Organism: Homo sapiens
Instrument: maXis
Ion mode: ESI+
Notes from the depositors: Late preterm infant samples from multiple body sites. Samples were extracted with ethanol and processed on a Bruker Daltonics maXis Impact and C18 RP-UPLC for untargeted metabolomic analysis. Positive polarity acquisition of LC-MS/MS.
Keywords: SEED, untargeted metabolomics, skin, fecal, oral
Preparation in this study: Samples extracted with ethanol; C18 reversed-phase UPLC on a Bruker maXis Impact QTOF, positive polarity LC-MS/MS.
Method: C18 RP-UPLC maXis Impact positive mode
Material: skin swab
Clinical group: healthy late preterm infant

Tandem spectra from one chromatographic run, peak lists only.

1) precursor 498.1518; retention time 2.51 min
115.039 6
133.051 6
153.056 16
154.062 7
167.073 4
170.059 4
185.082 100
186.086 11
194.058 5
197.083 7
209.084 8
219.018 3
223.057 3
227.094 8
251.127 3
259.066 4
263.093 4
268.072 6
281.106 4
317.089 5
403.094 4
471.111 4

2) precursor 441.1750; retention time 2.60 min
149.063 4
204.072 5
225.043 4
233.081 6
241.140 5
243.066 4
247.084 4
251.126 9
252.129 9
253.135 4
261.066 6
279.099 6
441.176 100

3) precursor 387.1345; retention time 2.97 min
140.069 6
153.058 2
193.039 4
195.035 8
213.045 30
214.051 2
231.057 100
232.059 7
247.029 3
249.066 95
250.068 10
267.078 2
367.214 2
385.188 2
385.222 6
387.136 4

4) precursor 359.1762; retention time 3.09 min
105.035 45
135.081 7
137.061 22
149.061 7
151.076 16
161.061 35
161.098 9
162.068 7
163.076 100
164.081 7
181.053 9
189.092 13
197.053 10
199.065 16
215.062 9
217.075 25
225.086 8
227.103 8
233.071 30
235.088 45
255.101 8
285.118 10

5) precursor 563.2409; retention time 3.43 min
227.062 3
245.071 10
247.097 8
261.046 2
263.082 22
264.083 3
267.159 12
281.092 2
285.135 3
301.098 37
302.101 5
305.138 3
317.074 2
319.109 100
320.113 13
321.132 5
337.109 5
563.240 7

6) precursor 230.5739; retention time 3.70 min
56.968 3
77.040 5
95.050 11
105.035 100
106.039 11
117.003 3
119.002 4
137.014 2
145.017 2
149.062 59
150.064 10
160.993 12
163.029 7
179.004 30
180.007 4
181.039 5
197.014 60
198.019 6
215.025 90
216.029 10

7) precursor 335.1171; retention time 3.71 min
105.035 77
106.039 4
145.020 8
149.061 22
150.064 8
160.993 6
163.029 21
179.003 18
181.040 14
197.014 38
207.055 10
215.025 67
216.030 5
225.067 8
230.073 100
231.074 4
233.037 3
249.047 5
267.056 31
268.059 4
285.067 55
286.070 7

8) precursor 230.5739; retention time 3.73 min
77.040 3
95.050 11
100.989 2
105.034 100
106.037 12
149.061 54
150.065 10
151.067 3
160.993 9
163.029 4
179.004 22
182.999 2
197.014 50
198.019 6
215.025 65
216.029 5
217.026 3

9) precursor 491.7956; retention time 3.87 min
89.060 56
133.087 100
149.060 35
177.113 31
233.075 35
265.147 26
267.064 30
283.151 27
285.065 41
303.146 74
334.096 34
489.247 50

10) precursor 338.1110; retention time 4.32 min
105.034 11
111.045 8
121.071 9
137.061 8
153.092 8
165.096 10
335.185 55
336.190 100
338.113 24

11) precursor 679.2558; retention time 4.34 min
335.186 9
336.187 3
337.108 51
338.112 11
351.221 4
363.187 3
365.139 100
365.197 6
366.143 23
367.145 3
367.215 2

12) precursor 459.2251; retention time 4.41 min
93.072 6
95.088 7
125.095 6
133.100 9
151.074 6
163.080 5
193.125 6
233.080 8
261.036 6
315.184 8
349.167 5
395.220 5
397.219 21
399.206 6
457.257 7
459.224 100

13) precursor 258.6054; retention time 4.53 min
95.049 3
105.035 100
106.038 9
160.993 3
163.077 40
164.081 5
179.004 11
197.014 15
198.020 3
211.029 2
215.025 32
216.030 4
233.039 4

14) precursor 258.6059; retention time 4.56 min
77.042 2
95.048 2
105.035 100
106.039 9
160.994 4
163.078 41
164.080 7
179.003 7
197.014 16
211.029 2
215.024 19

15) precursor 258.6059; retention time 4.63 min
59.053 3
95.051 2
105.035 100
106.040 7
112.991 2
149.014 3
160.991 6
163.077 38
164.081 5
179.003 10
191.065 2
197.014 26
198.018 3
215.025 43
216.029 3
233.035 3

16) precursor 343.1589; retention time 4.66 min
71.048 5
105.035 100
106.038 10
107.086 4
123.083 6
125.097 5
127.076 5
137.098 7
149.062 8
149.097 5
155.110 5
163.078 92
164.084 14
165.091 4
181.053 11
205.125 4
215.027 6
227.069 5
267.093 4
285.062 4
287.120 12
291.198 5

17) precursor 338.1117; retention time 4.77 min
145.068 6
191.088 6
195.083 6
207.084 6
208.091 7
219.084 29
220.085 8
221.097 17
235.076 10
236.086 24
237.093 7
249.093 18
250.101 5
251.108 11
252.119 6
255.104 16
266.098 8
267.104 9
281.120 100
282.124 22
297.152 15
338.108 7

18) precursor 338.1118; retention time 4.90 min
149.094 15
165.092 16
197.012 17
336.192 20
338.114 100

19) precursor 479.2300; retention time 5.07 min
105.034 4
163.111 8
165.097 4
189.109 5
247.090 6
305.133 7
355.131 5
476.271 8
477.205 9
477.251 24
477.285 28
479.230 100

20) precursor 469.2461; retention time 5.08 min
133.103 8
135.119 6
140.069 6
163.114 8
211.080 11
213.091 5
233.082 7
251.139 5
261.113 28
277.105 6
281.153 8
309.140 5
318.142 100
319.140 16
327.150 7
355.125 17
373.137 20
437.221 7
466.260 11
467.229 22
467.262 31
469.248 48

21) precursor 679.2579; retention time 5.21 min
335.185 5
337.109 47
338.112 11
347.191 3
351.218 3
353.103 17
353.233 3
354.112 2
365.140 100
366.143 21
367.142 2
677.308 2
677.383 4

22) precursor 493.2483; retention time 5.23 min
125.099 6
127.112 4
149.060 5
151.074 5
163.078 5
197.013 5
215.016 5
249.114 44
250.116 10
267.118 6
303.200 6
305.139 16
306.142 6
307.144 5
490.259 5
491.213 6
491.269 25
491.305 19
493.247 100

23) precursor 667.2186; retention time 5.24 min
227.143 5
235.132 3
287.170 3
335.190 13
335.222 13
337.108 100
337.202 5
338.111 19
349.201 5
351.176 5
351.219 8
353.103 92
353.209 3
353.240 7
354.108 13
355.112 4
365.139 3
397.223 4
549.236 8
609.256 16
622.036 8
665.353 8

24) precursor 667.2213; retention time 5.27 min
169.107 7
227.144 22
287.168 11
323.186 8
337.108 100
337.200 11
338.114 12
349.202 11
351.188 12
351.218 12
353.103 55
353.194 29
354.104 15
369.179 8
429.199 10
489.212 12
549.238 26
609.261 44
610.255 14
622.036 13
665.366 15
665.432 11

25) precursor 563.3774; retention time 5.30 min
125.098 6
133.069 2
157.087 2
171.100 4
178.128 2
189.117 4
190.114 2
213.115 6
226.069 4
227.130 25
245.144 4
251.130 3
286.102 3
351.214 2
363.220 2
373.187 7
397.225 6
415.237 3
416.242 3
560.333 3
561.346 30
563.379 100

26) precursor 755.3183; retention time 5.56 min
143.081 4
253.161 12
254.169 4
313.186 8
405.227 4
409.167 3
409.258 4
439.199 3
445.240 5
455.210 5
515.241 4
575.242 8
576.243 6
635.273 27
636.280 10
695.298 40
696.300 14
697.306 4
753.364 5
753.423 6
753.476 4
755.318 100

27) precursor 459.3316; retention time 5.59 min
147.114 5
457.315 11
459.333 100

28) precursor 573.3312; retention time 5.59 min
123.081 14
143.113 5
155.110 6
189.115 14
193.122 7
223.076 6
227.132 16
233.081 6
245.140 7
261.112 56
262.116 9
267.164 5
333.180 5
337.107 100
338.112 18
365.140 31
385.218 7
387.219 5
413.221 6
570.335 12
571.303 9
571.337 9

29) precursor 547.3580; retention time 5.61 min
125.098 27
143.108 8
153.095 7
171.106 24
189.114 25
227.131 15
233.082 20
245.140 16
261.115 10
335.189 7
335.222 9
337.108 100
338.110 27
359.249 20
369.206 8
369.231 10
387.241 33
511.340 6
529.288 6
529.336 9
545.273 10
545.349 36

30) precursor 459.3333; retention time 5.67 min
149.059 5
153.100 4
233.079 4
289.147 4
457.256 6
457.322 20
459.332 100

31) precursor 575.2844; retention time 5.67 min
125.099 10
171.105 7
189.115 8
193.124 4
223.081 7
227.132 10
233.080 4
245.145 13
261.112 58
262.114 10
263.152 5
293.213 6
335.227 9
337.106 100
338.111 16
365.141 30
366.144 9
397.309 6
419.248 4
435.242 4
519.286 4
573.315 12

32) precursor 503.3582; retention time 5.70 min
125.095 4
163.077 3
317.174 15
399.155 4
417.162 7
501.287 13
501.346 18
503.359 100

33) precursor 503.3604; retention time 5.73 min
105.035 4
149.096 4
151.114 5
153.091 4
261.112 4
277.213 4
317.174 31
318.182 8
501.291 14
501.341 27
503.361 100

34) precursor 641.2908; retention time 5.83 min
189.117 7
213.111 5
227.131 48
228.136 14
245.075 7
263.084 25
277.224 6
295.229 6
301.101 14
331.188 7
335.223 24
337.107 16
337.237 5
397.152 5
415.166 15
453.186 81
454.188 21
471.195 35
472.198 7
638.349 5
639.332 15
641.292 100

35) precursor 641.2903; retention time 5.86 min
125.097 7
189.112 12
227.131 53
228.138 8
245.069 8
263.084 13
295.234 8
331.195 10
333.207 7
335.224 20
337.111 18
337.240 8
397.156 9
397.222 8
453.186 67
454.185 12
471.195 34
472.201 9
638.343 8
638.368 11
639.350 22
641.290 100

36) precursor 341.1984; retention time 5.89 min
79.055 6
105.035 100
149.055 5
163.078 93
259.174 8
341.197 42

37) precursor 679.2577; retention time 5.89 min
211.097 2
267.127 3
335.222 8
337.109 47
337.231 3
338.109 8
341.198 2
351.167 3
351.214 2
365.141 100
365.230 6
366.143 26
367.149 6
367.213 7
369.177 3
385.182 3
437.213 2
493.242 3
677.311 4
677.362 5
677.446 8

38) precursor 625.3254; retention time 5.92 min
393.974 3
455.991 3
475.999 3
477.994 5
540.011 12
558.022 4
622.034 100
623.038 26
625.329 3

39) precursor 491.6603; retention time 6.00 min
105.035 30
106.038 2
149.062 53
150.065 5
179.003 4
197.015 6
215.025 10
267.058 6
273.080 2
285.067 9
334.100 100
335.102 13
336.097 2
345.068 3
371.085 13
372.086 2
389.095 9
475.112 28
476.115 8

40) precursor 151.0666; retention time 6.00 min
77.040 21
78.044 2
95.051 31
96.054 4
105.037 100
106.040 15
149.062 16

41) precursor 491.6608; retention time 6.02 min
105.035 29
149.061 54
150.065 6
179.004 3
197.015 7
215.025 10
267.057 6
273.080 3
285.067 8
334.100 100
335.102 12
336.097 2
345.068 3
371.085 12
372.088 2
389.095 9
475.112 27
476.115 7

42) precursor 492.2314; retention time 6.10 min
105.035 27
106.038 2
149.062 52
150.065 5
179.005 3
197.016 6
215.026 9
267.056 5
273.080 3
285.068 8
334.100 100
335.103 10
336.098 3
345.069 3
371.085 11
372.089 2
389.095 9
475.112 27
476.114 6

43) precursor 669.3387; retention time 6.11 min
149.061 5
334.098 3
337.108 4
338.115 3
353.082 22
353.203 3
354.083 6
355.083 2
355.219 12
356.227 3
369.197 4
371.215 12
372.219 2
373.230 100
374.233 24
375.236 2
389.224 4
391.242 30
392.245 7
667.340 2
669.337 22

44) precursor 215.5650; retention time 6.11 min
56.968 5
77.040 9
95.049 15
105.035 100
106.038 10
117.000 6
160.993 19
179.003 51
180.003 4
197.015 88

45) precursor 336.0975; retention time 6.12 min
77.041 4
95.050 5
105.035 100
106.039 11
149.062 98
150.066 16
151.068 6
160.993 10
179.004 28
180.008 2
197.015 48
198.019 6
215.025 79
216.028 8
223.031 2
233.037 6
249.045 3
267.058 6
285.066 10
334.100 2

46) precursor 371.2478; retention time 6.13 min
83.089 8
97.102 17
105.034 17
107.086 6
109.098 5
125.097 20
127.113 7
149.061 100
171.110 6
189.113 11
215.024 9
227.063 10
227.129 7
245.076 22
246.074 7
263.084 17
319.109 6

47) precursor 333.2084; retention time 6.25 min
105.035 30
106.039 3
149.062 100
150.065 11
165.058 3
197.020 3
215.022 3
245.073 2
333.206 3

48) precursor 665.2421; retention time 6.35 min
337.108 79
337.241 3
338.112 15
351.124 100
352.128 23
353.130 3
353.206 3
367.183 3
369.197 3
371.213 7
389.230 3
663.307 4
663.378 2
663.421 3

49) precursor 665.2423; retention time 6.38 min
233.073 4
247.087 4
337.066 3
337.109 76
337.240 3
338.111 16
339.113 3
349.175 3
349.198 4
351.124 100
351.211 3
352.126 21
353.207 3
365.146 3
367.184 4
369.204 3
371.216 8
385.195 2
389.224 5
662.323 3
663.302 6
663.433 14

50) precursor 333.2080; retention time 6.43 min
105.035 19
149.061 100
150.064 13
160.992 2
179.002 3
197.013 2
331.191 6
333.209 8

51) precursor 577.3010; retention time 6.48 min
123.048 8
133.062 9
149.062 8
187.116 8
211.080 7
223.074 8
233.082 8
261.114 52
262.121 8
267.161 11
275.127 7
337.109 100
338.111 17
365.140 18
383.167 7
385.185 9
395.203 16
559.286 27
560.295 16
575.328 24
575.359 21
577.297 15

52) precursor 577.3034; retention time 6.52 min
107.051 5
133.067 6
149.062 8
219.100 6
245.142 5
261.115 51
262.115 9
275.124 6
277.124 8
327.194 5
337.107 100
337.203 6
338.112 26
345.206 6
365.142 32
366.152 6
417.231 5
419.257 6
559.287 31
560.297 10
575.253 6
575.328 28

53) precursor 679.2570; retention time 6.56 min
335.192 3
335.222 3
337.108 100
338.112 19
339.117 2
353.204 2
365.140 65
366.143 14
367.146 2

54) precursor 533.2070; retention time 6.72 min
105.035 82
106.039 7
163.078 95
164.081 12
179.005 5
197.015 9
215.027 14
240.093 4
249.100 3
301.113 35
341.075 4
359.086 5
362.132 100
363.135 12
381.107 15
399.117 56
400.120 13
503.144 92
504.148 27
505.150 6
521.154 36
522.159 12

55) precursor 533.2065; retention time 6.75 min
105.035 88
106.038 8
149.063 7
163.078 100
164.081 12
179.003 5
197.014 9
209.066 5
215.026 15
240.094 4
301.113 33
362.132 96
363.136 9
381.105 16
382.109 4
399.117 61
400.121 13
503.145 93
504.148 29
505.148 7
521.154 28
522.157 10

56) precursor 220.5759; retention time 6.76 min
95.051 15
105.035 91
106.038 6
150.986 24
160.995 19
168.996 14
179.005 37
184.007 6
197.015 70
198.019 8
203.146 5
215.025 100
216.029 13

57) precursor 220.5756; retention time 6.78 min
77.041 12
95.051 16
105.035 100
106.041 7
150.985 22
160.993 12
163.076 7
168.996 6
169.997 4
179.006 38
193.021 4
197.015 60
198.019 4
212.991 5
215.025 96
216.029 10
219.018 4

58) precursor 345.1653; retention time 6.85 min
105.035 100
106.038 8
163.078 100
164.081 12

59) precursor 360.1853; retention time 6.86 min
105.035 78
106.039 6
163.078 100
164.081 10
197.015 3
215.027 6

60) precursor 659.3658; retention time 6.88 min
133.086 3
177.114 2
317.212 5
365.141 100
366.144 20

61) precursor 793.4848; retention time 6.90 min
89.061 3
121.066 2
133.088 8
144.079 3
147.081 1
155.100 1
166.092 2
177.115 4
188.107 2
210.121 1
221.139 2
247.208 5
291.235 4
292.239 1
365.140 1
407.209 2
451.234 3
495.266 2
790.474 5
790.999 6
791.494 4
793.482 100

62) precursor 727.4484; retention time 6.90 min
89.061 3
121.067 2
124.082 2
133.088 10
144.078 2
165.094 2
166.091 3
177.115 5
188.106 2
221.143 2
247.209 6
248.212 2
291.235 5
365.141 2
366.149 2
407.210 2
451.234 2
495.262 2
724.433 6
724.937 5
725.446 3
727.443 100

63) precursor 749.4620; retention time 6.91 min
89.062 3
102.070 1
121.067 2
124.083 2
133.088 9
144.079 3
147.082 1
166.093 2
177.115 6
188.108 1
221.142 1
247.210 6
291.237 4
292.239 1
407.212 2
451.240 3
495.266 2
707.302 2
746.448 4
746.957 5
747.460 3
749.457 100
